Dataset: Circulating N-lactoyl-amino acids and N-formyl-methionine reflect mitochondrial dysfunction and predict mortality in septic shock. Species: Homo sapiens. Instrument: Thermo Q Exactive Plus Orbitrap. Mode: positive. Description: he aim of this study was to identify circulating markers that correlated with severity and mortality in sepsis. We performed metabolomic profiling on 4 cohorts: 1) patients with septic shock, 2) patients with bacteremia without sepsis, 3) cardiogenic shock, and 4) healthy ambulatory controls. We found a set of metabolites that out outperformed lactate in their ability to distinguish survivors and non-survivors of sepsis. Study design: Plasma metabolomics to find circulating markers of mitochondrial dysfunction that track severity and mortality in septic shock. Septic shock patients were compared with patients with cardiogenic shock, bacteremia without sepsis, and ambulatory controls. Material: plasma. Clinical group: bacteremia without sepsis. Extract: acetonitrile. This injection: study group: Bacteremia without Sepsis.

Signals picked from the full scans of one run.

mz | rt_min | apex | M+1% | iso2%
989.655 | 2.26 | 5.5e4 | 59 | -
563.329 | 2.26 | 4.2e4 | - | -
240.159 | 2.26 | 4.1e4 | - | -
536.371 | 2.26 | 4.0e4 | - | -
991.672 | 2.28 | 5.9e5 | 50 | 18
580.409 | 2.28 | 2.2e5 | 27 | -
509.379 | 2.28 | 1.1e5 | - | -
241.093 | 2.28 | 5.0e4 | - | -
362.151 | 2.28 | 3.7e4 | - | -
117.102 | 2.28 | 2.6e4 | - | -
136.039 | 2.30 | 1.6e5 | - | -
124.083 | 2.30 | 1.2e5 | - | -
154.050 | 2.30 | 8.6e4 | - | -
520.372 | 2.30 | 7.9e4 | - | -
520.391 | 2.30 | 3.8e4 | - | -
133.086 | 2.30 | 3.8e4 | - | -
597.286 | 2.30 | 3.7e4 | - | -
575.320 | 2.30 | 3.3e4 | - | -
122.071 | 2.30 | 2.6e4 | - | -
526.292 | 2.32 | 5.2e5 | 29 | -
578.392 | 2.32 | 4.1e5 | 34 | -
328.248 | 2.32 | 1.9e5 | 18 | -
508.340 | 2.32 | 1.7e5 | - | -
448.306 | 2.32 | 1.5e5 | 28 | -
560.311 | 2.32 | 1.2e5 | 24 | -
183.113 | 2.32 | 9.1e4 | - | -
496.708 | 2.32 | 8.5e4 | - | -
528.309 | 2.32 | 8.0e4 | - | -
532.338 | 2.32 | 7.5e4 | - | -
500.351 | 2.32 | 7.2e4 | - | -
386.290 | 2.32 | 5.7e4 | - | -
338.232 | 2.32 | 4.6e4 | - | -
71.072 | 2.32 | 3.9e4 | - | -
780.001 | 2.32 | 3.4e4 | - | -
777.693 | 2.32 | 3.3e4 | - | -
466.291 | 2.32 | 3.3e4 | - | -
483.989 | 2.32 | 3.0e4 | - | -
973.625 | 2.32 | 2.8e4 | - | -
346.009 | 2.32 | 2.8e4 | - | -
130.083 | 2.32 | 2.7e4 | - | -
